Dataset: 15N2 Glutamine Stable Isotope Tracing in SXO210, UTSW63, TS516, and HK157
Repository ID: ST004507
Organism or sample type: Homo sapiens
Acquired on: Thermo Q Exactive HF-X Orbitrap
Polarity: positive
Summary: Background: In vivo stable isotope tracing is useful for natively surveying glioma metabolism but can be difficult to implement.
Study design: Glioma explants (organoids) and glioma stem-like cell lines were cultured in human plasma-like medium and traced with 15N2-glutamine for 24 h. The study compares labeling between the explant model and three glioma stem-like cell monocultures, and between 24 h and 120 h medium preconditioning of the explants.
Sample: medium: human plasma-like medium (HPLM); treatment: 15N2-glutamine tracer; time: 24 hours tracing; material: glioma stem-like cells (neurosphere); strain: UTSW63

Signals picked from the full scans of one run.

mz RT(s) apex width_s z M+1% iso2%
171.131 406 7.8e4 14 - - -
234.917 406 6.6e4 16 - - -
131.129 406 5.9e4 19 - - -
341.016 406 3.0e4 33 - - -
218.916 406 2.9e4 13 - - -
193.001 406 2.8e4 11 - - -
124.087 406 2.5e4 29 - - -
340.880 406 2.3e4 16 - - -
286.995 406 2.2e4 16 - - -
247.003 407 2.4e5 23 - - -
162.150 407 2.3e5 8 - - -
79.989 407 2.3e5 112 - - -
158.012 407 1.8e5 20 - - -
184.919 407 1.4e5 56 - - -
146.925 407 1.2e5 20 - - -
162.123 407 1.1e5 8 - - -
180.978 407 8.9e4 16 - - -
230.185 407 8.5e4 12 - - -
290.883 407 7.9e4 14 - - -
306.857 407 7.3e4 19 - - -
200.068 407 5.0e4 8 - - -
388.802 407 3.9e4 19 - - -
351.842 407 3.4e4 11 - - -
300.861 407 3.3e4 20 - - -
346.977 407 3.0e4 22 - - -
302.915 407 2.8e4 50 - - -
302.969 407 2.2e4 7 - - -
220.970 407 2.2e4 12 - - -
182.080 408 1.8e5 4 - - -
262.981 408 1.7e5 12 - - -
222.004 408 1.7e5 18 - - -
154.004 408 1.2e5 14 - - -
329.006 408 1.1e5 13 - - -
201.071 408 9.5e4 19 - - -
186.994 408 8.2e4 15 - - -
163.109 408 7.4e4 7 - - -
356.854 408 6.0e4 7 - - -
372.828 408 5.1e4 11 - - -
368.940 408 4.8e4 12 - - -
263.060 408 4.7e4 25 - - -
200.022 408 4.6e4 19 - - -
384.916 408 4.0e4 11 - - -
332.893 408 3.9e4 26 - - -
101.107 408 3.6e4 7 - - -
294.928 408 3.4e4 14 - - -
85.028 408 3.1e4 9 - - -
158.165 408 3.1e4 6 - - -
165.090 408 2.9e4 33 - - -
412.820 408 2.8e4 9 - - -
163.933 408 2.8e4 14 - - -
276.879 408 2.6e4 13 - - -
181.073 408 2.2e4 16 - - -
146.018 408 2.1e4 21 - - -
345.981 408 2.0e4 8 - - -
124.024 409 1.7e5 43 1 11 14
262.976 409 1.6e5 23 1 15 27
278.954 409 9.1e4 21 - - -
206.027 409 8.8e4 15 - - -
184.093 409 7.7e4 6 - - -
266.922 409 5.8e4 13 - - -
348.867 409 4.6e4 15 - - -
282.896 409 4.0e4 15 - - -
274.909 409 3.8e4 23 - - -
322.076 409 2.9e4 18 - - -
324.823 409 2.9e4 12 - - -
364.841 409 2.5e4 12 - - -
120.065 409 2.5e4 14 - - -
216.867 409 2.4e4 14 - - -
200.996 409 2.1e4 15 - - -
202.943 409 2.1e4 18 - - -
87.099 409 2.0e4 23 - - -
102.091 410 2.7e5 18 - - -
200.893 410 1.1e5 20 - - -
103.039 410 9.0e4 8 - - -
318.946 410 4.7e4 21 - - -
242.961 410 4.3e4 19 - - -
260.906 410 4.2e4 35 - - -
334.921 410 2.7e4 9 - - -
242.877 410 2.4e4 29 - - -
342.853 410 2.2e4 16 - - -
94.065 410 2.0e4 22 - - -
118.065 412 7.3e4 5 - - -
264.000 412 4.8e4 9 - - -
250.948 412 4.5e4 14 - - -
190.107 412 4.2e4 32 - - -
178.873 412 4.0e4 18 - - -
279.974 412 3.0e4 6 - - -
308.849 412 2.7e4 9 - - -
94.546 412 2.6e4 8 - - -
200.042 412 2.3e4 19 - - -
279.038 412 2.2e4 7 - - -
122.096 413 2.9e4 36 - - -
303.992 413 2.7e4 6 - - -
144.102 413 2.4e4 12 - - -
296.101 413 2.2e4 25 - - -
368.055 413 2.1e4 7 - - -
226.044 414 2.0e5 9 - - -
123.044 414 1.7e5 8 - - -
166.052 414 1.7e5 5 - - -
242.018 414 9.7e4 9 - - -
